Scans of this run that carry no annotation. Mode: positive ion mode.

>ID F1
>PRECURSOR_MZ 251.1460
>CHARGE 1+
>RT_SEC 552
m/z | intensité
:--- | :---
54.8973 | 6
64.0559 | 6
73.0469 | 100
79.0006 | 6
84.9602 | 6
85.8929 | 6
88.0251 | 6
91.0575 | 83
133.8198 | 6
140.0411 | 6
221.7707 | 7
227.9171 | 6
251.1465 | 17
$$$$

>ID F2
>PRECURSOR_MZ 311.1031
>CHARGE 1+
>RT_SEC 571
m/z | intensité
:--- | :---
70.0653 | 100
73.0470 | 15
106.1236 | 4
169.0604 | 4
193.0586 | 64
253.9718 | 5
$$$$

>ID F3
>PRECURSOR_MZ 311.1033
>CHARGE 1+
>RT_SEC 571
m/z | intensité
:--- | :---
70.0652 | 100
73.0469 | 18
109.9726 | 6
125.0261 | 5
130.9931 | 5
193.0585 | 59
194.1284 | 6
204.9461 | 5
238.0124 | 5
253.9729 | 7
$$$$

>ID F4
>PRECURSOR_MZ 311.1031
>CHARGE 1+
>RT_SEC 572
m/z | intensité
:--- | :---
70.0652 | 100
73.0469 | 19
91.0575 | 9
193.0585 | 63
311.1035 | 8
$$$$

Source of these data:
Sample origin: Homo sapiens
MS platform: Q Exactive-GC Orbitrap-MS/MS
Preparation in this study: Plasma reference material analysed by GC-Orbitrap-MS (Q Exactive GC) with EI, PCI and NCI modes.
Material: pooled plasma (NIST SRM 1950)
Dataset: HRGC-EI-MS HRGC-PCI-MS HRGC-NCI-MS oF NIST SRM 1950 Human Plasma
Keywords: metabolomics, chemical ionization, GC-MS, gas chromatography, high resolution, orbitrap
